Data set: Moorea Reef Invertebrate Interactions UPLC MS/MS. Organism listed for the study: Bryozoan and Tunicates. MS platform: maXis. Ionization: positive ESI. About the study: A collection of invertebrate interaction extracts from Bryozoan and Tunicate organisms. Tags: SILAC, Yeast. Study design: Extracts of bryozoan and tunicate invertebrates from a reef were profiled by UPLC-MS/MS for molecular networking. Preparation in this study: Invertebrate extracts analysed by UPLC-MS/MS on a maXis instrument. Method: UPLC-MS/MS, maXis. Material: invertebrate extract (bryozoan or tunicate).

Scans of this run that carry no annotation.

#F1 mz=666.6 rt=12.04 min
MZ = [109.1,159.0,160.5,226.9,312.3,327.1,345.0,352.9,362.9,366.9,393.3,591.6,666.6,666.6]
rel_int = [56,45,43,100,73,42,49,46,65,46,47,49,77,92]

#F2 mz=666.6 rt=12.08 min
MZ = [159.0,174.1,218.9,227.0,283.3,311.3,312.3,362.9,532.9,563.7,566.9,663.6,666.6,666.6]
rel_int = [23,25,21,100,22,28,23,50,23,20,24,33,35,62]

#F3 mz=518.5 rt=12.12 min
MZ = [101.1,165.2,193.1,227.0,249.2,329.2,381.2,448.3,451.3,515.3,516.4,518.3,518.4,518.5]
rel_int = [31,29,21,38,20,29,24,21,22,22,24,23,23,100]

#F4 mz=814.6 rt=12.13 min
MZ = [204.0,226.9,294.9,430.9,447.9,449.3,546.8,566.9,676.7,747.6,811.6,811.7,812.5,814.6]
rel_int = [41,100,38,44,39,38,38,50,60,38,38,42,43,57]

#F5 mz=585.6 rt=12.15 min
MZ = [115.7,123.1,159.0,200.9,227.0,243.1,311.3,327.3,329.3,345.3,518.5,519.5,583.5,585.5]
rel_int = [32,32,40,27,94,29,65,30,29,26,42,31,54,100]

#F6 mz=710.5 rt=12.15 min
MZ = [151.1,159.0,164.0,166.0,184.1,227.0,337.3,453.9,543.5,639.9,655.4,655.5,670.6,710.5]
rel_int = [54,57,71,50,57,85,46,53,44,50,52,49,48,100]

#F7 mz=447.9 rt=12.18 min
MZ = [56.2,153.1,159.0,176.1,179.0,189.0,221.1,261.2,265.1,311.9,359.3,387.3,430.7,445.3]
rel_int = [49,45,83,43,100,46,40,56,40,42,54,48,51,43]

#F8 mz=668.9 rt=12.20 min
MZ = [216.9,227.0,229.0,331.3,362.9,393.4,430.9,438.4,566.9,603.5,634.9,665.6,666.6,667.1]
rel_int = [22,93,24,23,80,21,31,25,27,21,23,29,100,21]

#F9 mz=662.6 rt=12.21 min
MZ = [256.0,296.3,312.3,325.0,348.1,430.9,459.3,556.0,609.4,629.0,644.6,658.7,662.5,662.6]
rel_int = [70,63,70,58,66,58,73,58,58,75,55,64,60,100]

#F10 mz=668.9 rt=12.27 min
MZ = [133.1,226.9,229.0,351.2,364.0,365.3,365.3,385.3,417.3,422.9,630.4,665.5,666.6,668.6]
rel_int = [28,51,29,21,22,23,23,22,22,21,21,30,100,32]

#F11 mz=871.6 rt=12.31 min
MZ = [58.8,227.0,298.1,362.9,430.9,498.9,502.9,505.3,593.3,602.8,732.5,789.6,802.6,871.6]
rel_int = [45,95,40,36,76,55,36,36,72,37,49,46,48,100]

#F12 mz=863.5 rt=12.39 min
MZ = [55.9,127.3,149.1,159.0,227.0,227.9,229.0,591.5,613.5,796.5,799.7,800.6,859.6,861.7]
rel_int = [8,7,7,25,100,12,7,9,8,7,8,7,10,9]

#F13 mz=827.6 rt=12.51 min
MZ = [184.1,227.0,362.9,420.9,465.2,556.9,619.9,625.6,650.9,741.4,759.6,760.6,825.6,827.7]
rel_int = [28,28,29,52,28,35,31,29,27,27,100,67,35,29]

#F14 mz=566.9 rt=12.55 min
MZ = [91.0,129.5,130.1,159.0,160.0,177.5,227.0,227.9,261.1,284.3,293.1,311.3,509.3,532.4]
rel_int = [11,6,5,34,6,7,100,10,6,7,6,6,5,5]

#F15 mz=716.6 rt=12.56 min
MZ = [63.6,82.6,147.0,162.5,184.1,222.0,243.9,250.2,282.3,337.3,339.3,655.5,714.5,714.6]
rel_int = [34,40,36,37,48,34,46,38,38,34,100,90,62,59]

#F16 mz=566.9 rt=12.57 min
MZ = [67.4,81.9,83.0,147.1,150.2,151.4,159.0,160.0,179.0,196.9,224.7,227.0,284.3,294.9]
rel_int = [5,5,5,5,4,4,30,7,4,5,5,100,10,6]

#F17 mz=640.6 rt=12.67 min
MZ = [52.4,151.8,227.0,283.3,288.3,311.3,312.3,313.2,489.3,578.6,638.4,638.6,640.6,640.7]
rel_int = [22,24,45,31,21,19,28,20,21,19,20,21,100,25]

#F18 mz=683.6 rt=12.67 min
MZ = [106.9,144.0,159.0,177.1,226.9,364.3,378.3,494.3,617.5,681.4,682.0,683.6,683.6,683.7]
rel_int = [36,46,71,44,32,42,47,32,31,35,32,100,80,32]

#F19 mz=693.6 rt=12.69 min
MZ = [82.8,106.6,123.9,159.0,184.1,186.1,216.9,227.0,252.5,271.0,483.3,570.9,616.6,693.6]
rel_int = [23,22,22,23,100,26,33,56,22,23,23,22,21,100]

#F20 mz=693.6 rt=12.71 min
MZ = [159.0,184.1,185.1,216.9,227.0,248.9,325.3,363.2,379.4,397.3,399.3,660.4,691.4,693.6]
rel_int = [22,75,28,18,29,19,18,21,27,20,19,18,20,100]

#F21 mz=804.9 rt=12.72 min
MZ = [102.7,162.5,227.0,362.9,430.9,621.5,709.4,743.5,744.5,745.5,768.4,791.6,802.6,804.6]
rel_int = [44,42,100,65,56,57,38,41,52,90,39,41,82,61]

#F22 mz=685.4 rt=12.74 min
MZ = [59.4,170.1,219.2,226.9,276.9,325.3,547.4,618.5,620.9,642.7,683.6,683.6,683.6,685.4]
rel_int = [17,18,19,41,17,20,16,18,18,17,26,39,29,100]

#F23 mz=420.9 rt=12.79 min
MZ = [75.0,147.0,159.0,189.1,216.9,226.9,241.8,296.6,317.2,321.1,359.2,418.4,419.3,421.2]
rel_int = [44,51,60,38,97,48,53,54,41,44,40,77,100,86]

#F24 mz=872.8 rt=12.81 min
MZ = [226.9,362.9,634.9,745.6,802.6,806.9,830.3,832.3,833.3,834.3,868.7,870.7,870.8,872.7]
rel_int = [91,100,65,82,59,48,63,73,60,45,45,47,61,58]

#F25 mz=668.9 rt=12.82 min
MZ = [159.0,226.9,259.9,362.9,363.9,430.9,433.3,435.9,498.9,549.1,566.9,648.1,666.3,666.7]
rel_int = [28,100,33,42,32,85,33,30,42,28,28,30,30,56]

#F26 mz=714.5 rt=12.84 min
MZ = [121.1,164.0,184.1,227.0,256.3,339.3,340.3,379.9,648.6,655.2,655.5,656.5,714.5,714.6]
rel_int = [24,27,25,43,20,100,23,21,25,21,26,28,35,21]

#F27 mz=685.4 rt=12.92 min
MZ = [124.0,159.0,202.9,294.3,311.3,312.3,321.9,325.1,326.3,329.2,481.3,575.4,685.4,685.6]
rel_int = [22,41,21,23,66,20,21,21,29,23,20,21,100,23]

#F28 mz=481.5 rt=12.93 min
MZ = [135.4,142.4,212.2,232.9,240.2,241.2,242.2,243.2,253.1,268.3,309.2,479.3,481.3,481.3]
rel_int = [37,40,44,41,100,30,80,31,31,34,37,33,54,33]

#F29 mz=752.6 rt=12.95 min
MZ = [91.1,184.1,203.2,227.0,361.3,362.3,362.9,375.3,584.3,611.5,709.4,710.4,712.4,749.5]
rel_int = [40,43,51,56,91,56,37,47,40,57,100,35,34,43]

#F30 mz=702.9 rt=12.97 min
MZ = [48.5,70.1,150.4,159.0,179.6,227.0,228.0,229.0,294.9,295.9,362.9,363.9,430.9,566.9]
rel_int = [5,5,5,12,5,100,9,6,11,5,35,8,6,7]

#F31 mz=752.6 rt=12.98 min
MZ = [119.1,136.0,184.1,187.2,203.2,269.2,361.3,362.3,392.3,393.3,611.5,695.5,709.4,711.4]
rel_int = [45,41,69,42,40,48,74,100,50,41,72,41,63,63]

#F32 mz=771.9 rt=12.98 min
MZ = [184.1,186.1,227.0,294.3,362.9,363.9,430.9,431.1,498.9,499.0,566.9,634.9,768.6,769.6]
rel_int = [50,13,38,12,83,17,100,13,70,17,39,16,28,44]

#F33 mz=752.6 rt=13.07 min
MZ = [81.0,159.0,184.1,226.9,330.3,361.3,362.3,363.3,375.3,392.3,430.9,611.5,612.5,656.5]
rel_int = [17,40,49,40,23,100,41,23,19,44,38,40,19,19]

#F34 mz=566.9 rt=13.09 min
MZ = [128.0,148.1,159.0,161.1,165.2,204.3,222.5,227.0,228.0,229.0,241.4,298.9,362.9,565.1]
rel_int = [5,6,46,5,5,5,5,100,10,5,5,5,9,7]

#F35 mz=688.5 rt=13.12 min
MZ = [89.9,137.1,184.1,219.2,227.0,294.3,310.4,311.3,312.3,325.3,362.9,378.3,482.3,551.1]
rel_int = [19,15,100,23,46,17,16,80,40,33,26,17,16,17]

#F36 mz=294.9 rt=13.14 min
MZ = [51.4,55.2,60.7,91.0,92.9,159.0,159.6,179.0]
rel_int = [81,54,59,100,5,75,26,57]

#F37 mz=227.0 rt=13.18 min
MZ = [91.0,162.4,168.1,170.1,179.0,214.1]
rel_int = [100,5,31,62,39,43]

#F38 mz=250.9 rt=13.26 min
MZ = [50.2,87.7,112.9,140.9,151.0,158.9,164.0,170.0,176.9,177.9,192.9,203.9,216.9,233.1]
rel_int = [31,31,30,79,35,100,30,34,42,37,30,35,38,33]

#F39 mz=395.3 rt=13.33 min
MZ = [93.5,181.0,184.1,226.1,240.6,295.2,295.3,303.2,325.2,337.2,341.2,343.2,393.2,395.3]
rel_int = [51,48,88,44,51,55,45,77,48,64,47,62,52,100]

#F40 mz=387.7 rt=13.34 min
MZ = [232.9,254.2,258.2,260.3,260.7,267.2,303.2,319.4,323.8,335.2,335.9,341.2,346.9,365.3]
rel_int = [37,34,31,40,31,41,61,33,33,42,38,100,48,32]

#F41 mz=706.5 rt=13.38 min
MZ = [85.8,184.0,184.1,185.1,186.1,457.2,536.0,563.5,564.8,622.8,633.7,676.5,704.6,706.5]
rel_int = [16,11,100,25,15,12,17,10,9,12,9,10,10,19]

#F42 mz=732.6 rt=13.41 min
MZ = [77.7,129.9,147.4,184.1,187.1,216.9,314.8,360.3,378.3,465.7,587.7,624.7,644.4,661.3]
rel_int = [24,28,23,100,25,24,25,22,42,22,23,23,22,25]

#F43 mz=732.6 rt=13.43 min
MZ = [54.4,117.1,157.1,184.1,185.1,255.1,267.2,359.3,490.0,570.0,611.2,647.7,658.7,670.5]
rel_int = [27,20,21,100,18,20,18,29,20,20,19,23,24,19]

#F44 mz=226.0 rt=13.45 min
MZ = [53.2,66.2,123.0,125.0,135.9,136.9,139.0,151.9,157.0,164.9,175.0,175.9,182.9,196.9]
rel_int = [50,45,46,46,43,44,99,60,100,54,56,44,46,48]

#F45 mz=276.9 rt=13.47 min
MZ = [105.8,158.9,171.0,180.9,195.9,213.9,216.9,219.4,231.9,235.0,237.0,237.9,254.0,254.9]
rel_int = [33,33,36,33,44,78,51,33,42,100,51,35,50,36]

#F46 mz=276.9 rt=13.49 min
MZ = [61.2,148.1,176.5,180.9,194.9,198.9,207.9,216.9,235.0,235.9,249.9,253.0,253.0,258.9]
rel_int = [26,26,27,26,28,55,35,59,100,25,29,37,26,27]

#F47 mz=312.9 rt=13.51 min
MZ = [105.0,116.7,125.0,146.9,192.9,198.0,207.0,211.9,235.0,271.9,276.9,281.1,294.9,295.9]
rel_int = [49,44,51,44,76,45,44,43,49,49,83,44,100,48]

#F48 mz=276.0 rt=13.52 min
MZ = [84.9,97.2,125.9,131.0,140.9,168.9,171.0,198.9,211.9,216.9,218.9,227.8,235.0,253.0]
rel_int = [28,27,34,29,29,30,29,41,33,89,30,30,100,27]

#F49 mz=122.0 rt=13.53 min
MZ = [103.1,105.1,106.1,107.1,112.8]
rel_int = [37,33,42,100,21]

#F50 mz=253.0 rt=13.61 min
MZ = [61.0,92.9,139.0,155.0,168.9,183.9,198.9,199.4,216.9,219.9,234.9,237.0,239.9,253.0]
rel_int = [43,38,51,38,38,47,44,42,89,38,100,57,38,62]

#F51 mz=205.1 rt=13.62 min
MZ = [99.0,100.9,104.0,105.0,114.0,116.0,121.0,125.0,139.0,157.0,167.0,175.0,180.9,198.9]
rel_int = [47,29,36,41,26,39,33,31,100,36,39,27,26,32]

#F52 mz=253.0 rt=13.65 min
MZ = [46.0,49.7,94.8,150.4,159.9,198.9,216.9,217.0,217.4,218.9,235.0,237.0,239.9,253.0]
rel_int = [28,28,28,32,27,76,98,28,31,29,100,28,28,51]

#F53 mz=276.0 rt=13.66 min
MZ = [113.0,131.0,132.9,139.0,149.1,168.9,194.9,198.9,212.9,216.9,235.0,253.0,260.9,266.9]
rel_int = [18,20,17,20,19,18,25,49,20,72,100,23,19,18]

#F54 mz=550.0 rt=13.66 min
MZ = [114.0,116.0,411.4,461.3,464.0,465.8,489.6,498.5,505.9,519.0,519.5,525.0,526.5,527.0]
rel_int = [44,100,58,46,48,48,52,45,56,52,55,55,42,56]

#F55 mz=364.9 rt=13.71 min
MZ = [49.9,87.5,165.3,171.1,188.9,194.5,196.0,236.9,248.9,317.9,318.9,320.4,325.2,346.9]
rel_int = [51,42,50,42,41,47,51,49,42,47,42,47,52,100]

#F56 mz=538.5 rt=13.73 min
MZ = [359.9,381.9,386.5,422.3,446.9,451.5,455.3,480.5,489.5,498.5,507.5,508.0,509.8,519.0]
rel_int = [38,44,41,43,53,45,41,100,43,100,64,41,47,49]

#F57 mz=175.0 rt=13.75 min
MZ = [107.0,114.9,121.0,123.0,134.0,134.2,134.9,139.0,140.0,141.0,141.0,168.9,171.0,175.0]
rel_int = [42,36,44,55,38,38,45,85,40,46,48,42,40,100]

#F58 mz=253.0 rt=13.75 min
MZ = [139.0,157.0,160.0,167.9,168.9,173.9,181.0,183.9,195.8,198.9,215.9,216.9,234.9,253.0]
rel_int = [16,30,14,15,21,14,16,25,16,48,18,68,100,25]

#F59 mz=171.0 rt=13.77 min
MZ = [57.7,116.9,125.0,129.5,134.9,135.1,139.3,153.0,153.9]
rel_int = [14,42,40,9,100,43,35,28,47]

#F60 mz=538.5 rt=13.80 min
MZ = [204.5,395.5,408.0,451.5,464.9,466.5,480.5,497.1,498.5,498.5,505.4,505.8,507.5,513.6]
rel_int = [28,28,30,27,37,28,27,33,53,29,27,29,100,27]
